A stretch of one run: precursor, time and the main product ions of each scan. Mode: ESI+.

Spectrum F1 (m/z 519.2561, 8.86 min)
102.9744 2
104.9479 3
172.9480 2
175.0023 3
181.0548 2
195.0724 3
197.0508 2
209.0516 2
255.0948 3
391.3047 2
405.2884 2
437.1822 2
444.3755 3
445.3704 2
446.3903 2
447.2888 2
461.1955 2
517.2422 2
517.3152 2
517.3696 8
517.4612 4
519.2560 100

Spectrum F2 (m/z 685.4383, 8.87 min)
685.4385 100

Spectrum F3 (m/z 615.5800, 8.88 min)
104.9479 2
107.9232 1
123.0016 1
175.0019 1
181.0578 2
184.8585 1
197.0858 1
209.9205 1
235.1087 2
237.0921 2
295.1329 2
311.1362 1
313.1457 1
424.2330 1
497.2786 1
559.5071 3
613.3104 3
613.5073 2
613.5654 2
615.5789 100

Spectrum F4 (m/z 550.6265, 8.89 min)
104.9490 1
123.0002 1
160.9857 1
173.9963 1
176.0347 1
183.0352 1
219.1092 1
231.0416 1
255.1001 3
293.1538 1
298.3257 2
301.1966 1
304.1094 1
363.1765 1
380.2790 1
409.2126 1
491.3013 1
493.2352 2
547.2981 1
548.3456 2
548.6130 1
550.6260 100

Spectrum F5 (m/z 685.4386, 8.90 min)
685.4382 100

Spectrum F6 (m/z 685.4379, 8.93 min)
685.4382 100

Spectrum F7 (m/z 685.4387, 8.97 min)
685.4377 100

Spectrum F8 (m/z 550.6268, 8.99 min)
123.0009 2
137.0188 1
162.0145 1
175.0011 2
176.0352 1
186.9688 2
198.9678 1
209.9192 1
224.1049 1
225.0574 1
229.0582 2
291.1430 1
293.1556 1
298.3277 2
307.1365 1
317.1839 2
318.9033 1
337.1191 1
391.2315 1
547.3965 2
548.4158 1
550.6268 100

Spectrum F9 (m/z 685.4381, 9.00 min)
519.2621 1
685.4381 100

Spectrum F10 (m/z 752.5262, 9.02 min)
88.0636 9
95.0388 5
97.0582 5
120.9258 32
123.0009 5
177.9920 31
186.9699 6
279.1034 5
369.1774 5
575.5027 100
576.5023 35
577.5058 9
597.4849 97
598.4885 39
599.4882 8
685.4385 44
686.4417 22
695.4659 93
696.4711 44
697.4681 15
750.4111 6
752.5262 34

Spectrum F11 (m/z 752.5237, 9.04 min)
83.0359 5
88.0642 6
120.9256 25
177.9924 21
237.1988 8
265.2312 4
413.1940 4
459.2442 5
519.2534 5
575.5010 100
576.5061 27
577.5027 7
597.4852 100
598.4863 35
599.4926 18
685.4345 31
686.4393 25
687.4404 6
695.4655 86
696.4666 39
697.4677 12
752.5212 33

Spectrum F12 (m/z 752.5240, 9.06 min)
88.0651 8
120.9263 30
138.9405 4
177.9949 15
265.2299 8
268.9709 4
413.1981 7
441.2296 4
459.2468 8
519.2576 9
575.5013 81
576.5080 34
587.5446 5
597.4839 100
598.4879 37
599.4949 9
685.4380 30
686.4423 18
695.4660 98
696.4673 42
697.4703 5
752.5268 27

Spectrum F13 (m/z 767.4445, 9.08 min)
102.0824 6
102.9689 2
104.9477 4
123.0010 2
186.9704 4
209.9123 3
254.9673 3
268.9770 3
519.2532 8
520.2584 3
615.6028 2
685.4394 100
686.4404 43
687.4456 17
688.4538 4
765.4205 3
767.4559 2

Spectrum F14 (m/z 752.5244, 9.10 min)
88.0663 7
95.0400 7
104.9494 4
109.0581 6
120.9256 28
177.9931 21
184.8582 4
265.2279 6
413.1927 6
459.2433 4
519.2564 7
575.5021 81
576.5053 38
577.5099 6
597.4855 100
598.4849 43
599.4918 8
685.4344 20
686.4376 9
695.4639 75
696.4684 31
752.5239 30

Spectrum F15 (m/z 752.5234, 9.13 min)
120.9256 25
132.9486 3
177.9930 17
228.9591 5
237.1959 4
265.2275 3
268.9796 5
413.1986 6
519.2552 10
575.5004 93
576.5043 32
577.5080 6
597.4843 100
598.4870 39
599.4858 4
685.4321 11
686.4389 5
691.5025 4
695.4647 85
696.4691 40
697.4719 10
752.5210 35

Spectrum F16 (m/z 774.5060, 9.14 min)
124.8971 2
176.0377 2
181.9653 39
184.8580 3
186.9651 2
195.0693 2
199.9806 8
230.9119 2
268.9810 2
299.1762 2
413.1959 5
414.1914 3
435.1702 3
437.1761 2
441.2331 3
492.2465 4
520.2720 2
717.4441 17
718.4474 7
719.4638 2
771.5510 3
774.5051 100

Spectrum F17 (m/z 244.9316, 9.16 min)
80.8947 7
83.0113 9
104.9489 8
107.0162 12
124.0473 100
148.0505 15
160.9845 5
162.0176 6
164.9819 5
165.0869 8
184.8601 16

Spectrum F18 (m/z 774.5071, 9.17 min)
124.8979 3
142.9102 3
181.9652 43
184.8583 2
186.9707 5
199.9803 5
268.9799 2
271.9548 2
299.1817 3
327.2155 4
413.1978 7
435.1781 6
437.1775 3
463.2111 3
492.2405 8
519.2599 2
520.2703 3
686.4459 3
717.4476 18
718.4547 8
719.4515 3
774.5076 100

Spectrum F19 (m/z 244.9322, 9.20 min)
80.8982 15
82.8952 7
104.9487 5
107.0208 6
107.9248 13
124.0475 100
148.0499 23
165.0827 12
182.8638 6
184.8573 28

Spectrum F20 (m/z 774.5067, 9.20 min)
181.9662 28
199.9777 3
327.2150 4
346.7663 3
369.7847 2
413.1900 5
435.1819 5
441.2372 4
446.7036 3
463.2062 2
492.2330 3
519.2582 3
520.2628 3
717.4466 26
718.4554 7
774.5071 100

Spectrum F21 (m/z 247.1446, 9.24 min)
80.9003 3
83.0097 5
107.0178 7
107.9258 5
124.0471 100
125.0508 5
148.0538 30
162.8768 3
165.0798 10
184.8591 5
185.8629 3

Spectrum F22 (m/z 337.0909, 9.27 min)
80.8980 40
82.8955 12
107.0151 6
124.0454 6
148.0495 6
172.0537 6
182.8623 10
184.8603 100
185.8597 12
202.8748 9
230.1214 14
254.1200 7
337.0885 9

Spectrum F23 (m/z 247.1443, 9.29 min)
83.0113 3
107.0184 7
124.0471 100
125.0505 10
148.0517 20
163.0630 2
165.0802 9
166.0852 3

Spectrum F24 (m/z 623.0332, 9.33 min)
64.9232 2
104.9493 3
186.9669 6
214.9421 13
228.9593 100
229.9654 4
254.9605 4
268.9772 6
308.8648 4
310.9669 2
378.9592 3
392.9778 5
393.9622 4
455.9876 2
475.9853 2
477.9830 6
540.0034 14
541.0037 2
558.0164 5
623.0329 14

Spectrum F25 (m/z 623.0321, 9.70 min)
289.9248 5
331.9390 7
351.9484 5
353.9380 4
373.9511 4
393.9601 16
413.9668 11
415.9615 10
455.9788 17
457.9766 5
475.9876 16
477.9832 29
540.0025 78
541.0071 7
558.0129 30
623.0320 100

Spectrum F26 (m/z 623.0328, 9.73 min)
289.9240 4
291.9207 4
331.9389 8
351.9441 6
353.9426 4
393.9592 15
413.9697 9
415.9640 10
455.9816 13
457.9751 6
475.9868 17
477.9832 32
540.0030 76
541.0025 7
558.0155 30
559.0174 4
623.0322 100

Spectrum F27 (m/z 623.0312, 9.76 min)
289.9248 6
291.9208 5
331.9377 8
351.9457 7
353.9421 4
393.9610 18
413.9646 12
415.9626 13
455.9798 17
457.9751 5
475.9874 19
477.9831 31
540.0024 84
541.0045 10
558.0129 28
623.0308 100

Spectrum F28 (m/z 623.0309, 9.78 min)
289.9241 5
331.9391 10
351.9456 7
393.9584 18
413.9673 11
415.9608 10
455.9793 18
457.9746 5
475.9882 20
477.9826 33
540.0031 92
541.0059 10
558.0146 34
623.0315 100

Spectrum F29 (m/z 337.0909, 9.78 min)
70.0117 8
98.9300 50
101.9060 26
110.0279 22
116.9448 32
130.0477 7
134.9588 39
152.9736 10
179.9340 13
194.9701 7
197.9474 37
200.9377 7
212.9856 9
215.9582 38
216.9229 12
234.9395 13
252.9484 20
256.9432 20
274.9565 47
292.9673 100
294.9355 8
337.0891 22

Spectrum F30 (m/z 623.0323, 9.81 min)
289.9286 5
331.9403 9
351.9464 9
353.9420 5
393.9604 16
395.9560 4
413.9674 11
415.9628 13
455.9801 17
457.9756 5
475.9869 20
477.9837 36
540.0026 88
541.0078 10
558.0136 31
623.0325 100

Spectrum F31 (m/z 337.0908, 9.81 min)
70.0122 8
98.9302 84
101.9067 21
110.0291 17
116.9437 19
134.9595 18
152.9725 13
172.9103 10
179.9324 26
182.9216 7
190.9255 18
197.9462 47
198.9603 11
215.9584 49
250.9535 8
252.9497 11
256.9431 24
274.9548 52
276.9289 10
292.9668 100
293.9682 10
337.0899 20

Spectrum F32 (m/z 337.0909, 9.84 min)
98.9307 85
101.9053 45
110.0303 10
116.9449 49
119.9202 12
120.0402 8
134.9591 20
137.9338 14
152.9715 12
155.0565 10
179.9333 38
194.9724 16
197.9473 62
198.9620 13
215.9597 73
234.9374 13
252.9506 11
256.9453 14
274.9548 59
292.9676 100
293.9712 13
337.0908 33

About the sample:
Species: Photobacterium galatheae
MS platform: impact HD
Setting: growth temperature 30 C
Strain: DSM 100496
Medium: DSMZ medium 535
Extract: methanol
Title: Untargeted LC-MS/MS bacterial exometabolome
